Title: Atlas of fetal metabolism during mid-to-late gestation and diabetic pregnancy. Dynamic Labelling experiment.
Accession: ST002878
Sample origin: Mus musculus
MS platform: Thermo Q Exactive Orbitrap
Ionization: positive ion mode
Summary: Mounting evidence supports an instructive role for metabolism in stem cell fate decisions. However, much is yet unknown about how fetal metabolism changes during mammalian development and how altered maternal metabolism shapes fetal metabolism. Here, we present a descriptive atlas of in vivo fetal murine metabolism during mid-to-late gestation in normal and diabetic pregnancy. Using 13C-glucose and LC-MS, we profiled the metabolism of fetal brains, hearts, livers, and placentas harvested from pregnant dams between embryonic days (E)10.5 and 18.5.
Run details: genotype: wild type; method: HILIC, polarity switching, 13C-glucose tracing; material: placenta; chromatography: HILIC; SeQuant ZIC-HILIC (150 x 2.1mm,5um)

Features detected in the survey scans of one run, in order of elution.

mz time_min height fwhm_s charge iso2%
249.0534 7.38 3.0e5 15 1 -
184.0805 7.38 3.0e5 25 - -
144.0652 7.38 1.9e5 12 - -
178.0084 7.38 1.8e5 28 - -
170.0421 7.38 1.6e5 12 - -
74.0242 7.38 1.0e5 12 - -
206.0549 7.44 2.5e6 28 1 -
216.0626 7.44 1.0e6 25 1 -
262.0499 7.44 4.9e5 28 1 -
184.0645 7.44 4.4e5 25 - -
238.0445 7.44 3.6e5 19 - -
124.9999 7.44 2.5e5 28 - -
198.0522 7.44 1.6e5 22 - -
146.9816 7.44 1.3e5 25 - -
176.0549 7.44 1.2e5 12 - -
443.0915 7.44 1.1e5 16 - -
421.1097 7.44 1.1e5 16 - -
158.0446 7.44 1.1e5 9 - -
260.0264 7.44 9.9e4 19 - -
146.0922 7.48 2.4e6 15 1 1
185.0704 7.48 2.3e5 28 - -
184.0730 7.53 6.4e7 28 1 1
275.0518 7.53 6.6e5 15 1 -
395.1600 7.53 4.3e5 22 1 4
87.0444 7.53 2.2e5 9 1 -
114.0915 7.53 1.7e5 122 - -
113.0000 7.53 1.3e5 15 - -
297.0338 7.53 1.0e5 25 - -
340.0286 7.53 1.0e5 22 - -
88.0761 7.53 9.6e4 15 - -
367.1382 7.59 1.5e6 22 1 2
192.0320 7.59 9.1e5 12 1 4
104.0708 7.59 8.5e5 19 1 -
160.1078 7.59 5.4e5 15 1 -
146.0268 7.59 4.3e5 19 1 5
222.0286 7.59 3.0e5 25 1 -
389.1200 7.59 2.3e5 19 1 -
417.1417 7.59 2.1e5 19 1 -
228.0366 7.59 1.2e5 28 - -
87.0445 7.64 3.8e5 10 1 -
86.0604 7.64 3.0e5 13 - -
358.1210 7.64 1.7e5 22 1 -
361.0735 7.64 1.6e5 16 - -
336.1390 7.64 1.4e5 22 1 -
114.0914 7.69 1.4e5 16 - -
159.0762 7.75 9.8e5 19 1 -
176.1028 7.75 9.6e5 16 1 -
198.0844 7.75 4.4e5 16 1 -
250.0503 7.75 4.1e5 55 1 7
98.9845 7.75 3.9e5 26 - -
173.0207 7.75 3.4e5 20 - -
276.1182 7.75 1.7e5 20 - -
195.0024 7.75 1.6e5 20 - -
152.0486 7.80 1.5e6 16 1 5
168.0435 7.80 7.6e5 13 1 5
445.1636 7.80 1.2e5 29 1 8
568.1830 7.80 1.2e5 39 1 -
190.0253 7.80 1.2e5 13 - -
489.1131 7.85 5.7e5 20 1 3
128.9534 7.85 2.0e5 26 - -
118.0612 7.91 1.0e7 17 1 -
101.0348 7.91 2.9e5 17 - -
325.0422 7.91 1.1e5 23 - -
119.0582 7.91 1.0e5 17 - -
212.0430 7.96 3.1e6 20 1 1
329.1479 7.96 4.1e5 13 1 -
216.0140 7.96 2.9e5 20 - -
136.0480 7.96 1.4e5 17 - -
234.0245 7.96 1.1e5 20 - -
237.9958 7.96 1.0e5 13 - -
114.0663 8.02 2.6e5 26 1 -
630.0691 8.02 1.9e5 20 1 -
130.0498 8.02 1.0e5 26 - -
608.0872 8.08 6.2e5 20 1 5
204.0864 8.08 5.7e5 20 1 -
138.0548 8.08 2.1e5 23 1 -
324.0581 8.08 1.6e5 20 1 -
615.1528 8.08 1.2e5 20 1 -
112.0508 8.08 1.0e5 33 - -
365.1043 8.13 2.8e5 26 1 3
353.0611 8.13 1.4e5 14 - -
102.0552 8.13 9.9e4 23 - -
399.1435 8.25 1.2e6 16 1 4
171.1125 8.25 4.7e5 60 - -
283.0447 8.25 4.5e5 16 1 -
250.0928 8.25 9.5e4 20 1 -
142.0262 8.30 3.6e6 20 1 1
428.0356 8.30 1.2e6 16 1 3
164.0080 8.30 7.0e5 23 1 -
305.0265 8.30 2.7e5 16 1 -
120.9662 8.30 2.5e5 23 - -
450.0174 8.30 1.3e5 19 - -
569.0541 8.30 1.2e5 16 - -
327.0083 8.30 1.1e5 23 - -
353.1131 8.30 1.0e5 20 1 -
185.9900 8.35 2.0e5 33 - -
276.1547 8.46 6.3e5 16 1 -
137.0457 8.46 1.0e5 20 - -
142.9479 8.57 1.7e5 33 - -
338.0753 8.57 1.1e5 13 - -
357.1216 8.62 1.4e5 30 1 -
324.0581 8.62 1.4e5 20 1 -
88.0761 8.68 1.0e5 44 - -
484.1151 8.73 2.8e5 17 1 7
506.0972 8.73 1.0e5 17 1 -
234.0765 8.79 1.9e6 44 1 4
203.0523 8.79 1.8e6 13 1 1
193.0945 8.79 1.9e5 16 1 -
244.0786 8.79 1.4e5 13 - -
164.9298 8.79 1.1e5 57 - -
243.0259 8.84 1.6e5 23 1 -
128.9534 8.84 9.8e4 20 - -
527.1568 8.90 1.5e5 23 1 4
291.1291 8.95 3.2e5 17 1 -
114.0914 8.95 1.6e5 87 - -
405.0084 9.01 9.7e5 20 1 2
427.0941 9.01 5.1e5 17 1 7
584.0874 9.01 2.9e5 20 1 5
589.0428 9.01 2.1e5 20 1 5
422.0348 9.01 1.3e5 20 1 -
611.0246 9.01 1.2e5 20 1 -
449.0758 9.01 1.1e5 17 - -
205.1182 9.07 1.0e5 17 - -
618.0719 9.07 1.0e5 24 - -
364.0642 9.18 1.6e5 21 1 -
261.0364 9.18 1.3e5 18 - -
283.0182 9.24 1.2e5 21 - -
175.0824 9.24 1.1e5 14 - -
508.0021 9.36 2.2e6 17 1 3
277.1025 9.36 7.6e5 14 - -
171.1126 9.36 6.8e5 40 - -
529.9840 9.36 3.6e5 17 1 -
551.9657 9.36 1.5e5 17 1 -
308.0904 9.36 9.6e4 17 - -
88.0761 9.41 1.1e5 30 - -
136.0616 9.47 1.0e5 54 - -
709.9328 9.52 2.8e5 20 - -
710.0759 9.52 2.7e5 20 - -
709.7896 9.52 2.0e5 23 1 -
710.2191 9.52 2.0e5 20 - -
710.3621 9.52 1.3e5 20 - -
621.5680 9.52 1.0e5 23 - -
993.7048 9.52 1.0e5 17 - -
621.1919 9.52 9.9e4 23 2 -
993.5047 9.52 9.8e4 17 1 -
621.4425 9.58 1.5e5 20 - -
621.3174 9.58 1.4e5 23 - -
828.0873 9.58 1.3e5 30 3 -
193.0945 9.58 1.0e5 24 - -
128.9535 9.63 2.6e5 47 - -
123.0553 9.63 1.1e5 23 - -
187.0000 9.75 1.2e5 20 - -
205.1545 9.80 1.4e5 16 1 -
212.0947 9.86 1.4e7 23 1 5
613.1581 9.86 7.0e6 13 1 9
307.0827 9.86 2.5e6 13 2 -
635.1398 9.86 1.2e6 13 1 10
242.6415 9.86 5.7e5 13 2 -
308.0810 9.86 2.0e5 13 2 -
79.0217 9.86 1.8e5 362 - -
657.1215 9.86 1.3e5 16 1 10
484.1155 9.86 1.0e5 13 - -
164.9203 9.96 1.6e5 26 - -
88.0761 9.96 1.1e5 44 - -
175.1439 10.02 6.5e5 17 1 -
250.0504 10.36 3.2e5 91 - -
606.0828 10.36 1.9e5 14 1 -
444.0304 10.42 2.4e5 17 1 -
484.9745 10.48 3.3e5 14 1 3
506.9565 10.48 1.1e5 14 1 -
215.0157 10.70 6.0e5 16 1 1
171.1125 10.70 3.5e5 112 - -
236.9976 10.70 2.5e5 16 1 -
322.9918 10.86 1.1e5 17 1 -
203.1500 11.04 9.6e5 21 1 -
191.1387 11.33 1.4e5 21 1 2
116.0707 11.39 1.5e5 24 1 -
133.0970 11.39 1.2e5 28 1 -
523.9965 11.50 1.5e5 14 1 -
298.1865 11.50 1.3e5 21 1 -
189.1594 11.79 1.8e6 17 1 -
114.0914 11.79 2.2e5 674 - -
131.1178 11.79 1.2e5 27 1 -
128.9534 11.84 4.2e5 173 - -
189.1343 12.23 1.8e5 23 1 -
130.0861 12.23 1.1e5 13 - -
161.1282 12.29 9.5e5 20 1 -
130.0862 12.35 1.3e5 20 - -
322.0760 12.74 6.5e5 13 1 2
344.0578 12.74 4.6e5 13 1 -
304.0654 12.74 1.4e5 13 - -
366.0397 12.74 1.4e5 13 1 -
88.0761 12.74 1.1e5 135 - -
171.1125 12.79 3.2e5 162 - -
84.0812 12.79 1.1e5 10 - -
112.0871 12.85 1.0e5 109 1 -
147.1126 12.96 5.6e6 23 1 -
130.0862 12.96 3.1e6 23 1 -
169.0945 12.96 7.7e5 23 - -
191.0764 12.96 5.4e5 23 1 -
84.0812 12.96 3.6e5 19 1 -
148.1159 12.96 3.5e5 23 1 -
358.1996 12.96 3.2e5 19 1 4
79.0217 12.96 1.7e5 23 - -
129.1022 12.96 1.5e5 23 1 -
359.1631 12.96 1.1e5 16 1 -
231.0687 12.96 1.1e5 26 1 -
88.0761 13.50 1.1e5 52 - -
175.1186 13.56 9.5e6 23 1 -
104.1072 13.56 1.4e6 10 - -
176.1161 13.56 1.3e5 23 1 -
158.0922 13.56 1.3e5 23 1 -
143.0394 13.56 1.1e5 49 - -
79.0217 13.67 1.8e5 36 - -
104.1108 13.88 1.5e5 23 - -
88.0761 13.88 1.1e5 40 - -
104.1072 13.94 2.4e7 23 1 -
246.1806 14.44 6.0e5 23 1 -
189.1343 14.55 3.0e6 26 1 -
118.0863 14.94 1.6e5 498 - -
79.0217 15.11 1.9e5 120 - -
160.0754 15.94 1.5e5 33 1 2
160.0754 16.16 1.4e5 33 - -
79.0217 16.27 1.9e5 36 - -
88.0761 16.33 1.2e5 278 - -
120.0236 16.38 1.1e5 47 - -
120.0236 16.88 1.3e5 27 - -
143.0394 17.16 2.7e5 177 - -
120.0236 17.44 1.4e5 33 - -
120.0236 18.04 1.6e5 52 - -
137.0708 18.42 2.0e5 33 1 -
120.0236 18.64 1.6e5 23 - -
120.0236 18.91 1.6e5 13 - -
120.0236 19.57 1.7e5 39 - -
171.1125 20.06 3.4e5 320 - -
143.0394 20.06 3.2e5 187 1 -
88.0761 20.11 1.0e5 19 - -
120.0236 20.16 1.8e5 59 - -
112.1122 20.54 4.7e5 134 - -
79.0217 20.93 2.0e5 298 - -
120.0236 21.03 1.7e5 13 - -
250.0503 21.25 1.5e5 496 1 -
88.0761 21.36 1.1e5 52 - -
171.1125 21.63 3.8e5 117 - -
88.0761 21.63 1.0e5 23 - -
194.0843 22.12 3.3e5 430 - -
239.1384 22.12 1.4e5 690 - -
79.0217 22.23 2.2e5 42 - -
114.0915 22.23 1.4e5 111 - -
119.0396 22.23 1.1e5 373 - -
88.0761 22.28 1.0e5 23 - -
120.0236 22.34 1.7e5 36 - -
118.0863 22.56 1.1e5 26 - -
112.1122 22.72 3.3e5 13 - -
274.9096 22.88 2.5e5 16 - -
79.0217 22.88 2.2e5 128 - -
340.8812 22.88 1.4e5 16 - -
234.0765 22.99 1.2e6 350 1 4
171.1126 22.99 3.3e5 33 - -
405.1984 22.99 1.9e5 16 1 -
365.2060 22.99 1.6e5 16 1 -
383.2165 22.99 1.6e5 16 1 -
353.2061 22.99 1.0e5 16 1 -
276.1951 23.04 1.5e6 13 1 -
149.0232 23.04 7.3e5 16 1 -
230.2474 23.04 2.5e5 13 - -
290.2682 23.04 2.1e5 13 - -
109.1014 23.04 2.0e5 16 1 -
316.1875 23.04 1.9e5 13 1 -
275.2575 23.04 1.3e5 10 - -
234.1847 23.04 1.1e5 13 - -
163.0751 23.04 1.0e5 13 - -
220.1327 23.04 9.9e4 13 - -
228.1954 23.10 3.2e5 13 1 -
172.1329 23.10 3.1e5 16 1 -
258.2786 23.10 2.2e5 13 1 -
313.1426 23.10 2.1e5 13 1 -
205.0857 23.10 1.7e5 13 1 -
155.1064 23.10 1.5e5 16 1 -
91.0547 23.10 1.2e5 13 - -
338.3408 23.15 9.6e5 13 1 -
279.0927 23.15 8.5e5 13 1 -
256.2629 23.15 2.2e5 13 - -
237.1956 23.15 9.9e4 17 1 9
114.0915 23.21 1.7e5 80 - -
95.0607 23.21 1.1e5 54 1 -
88.0761 23.26 1.4e5 132 - -
202.1799 23.32 1.6e5 37 1 -
663.4522 23.32 1.4e5 20 1 10
114.0913 24.06 1.4e5 24 - -
114.0913 24.41 1.5e5 21 - -
79.0217 24.92 1.4e5 31 - -
171.1124 25.20 2.1e5 41 - -
168.9457 25.26 1.6e5 137 - -
79.0217 25.38 1.4e5 21 - -
168.9456 25.49 1.8e5 14 - -
114.0913 25.67 1.6e5 72 - -
168.9456 25.78 2.2e5 17 - -
171.1124 26.69 2.3e5 68 - -
79.0217 26.92 1.6e5 51 - -
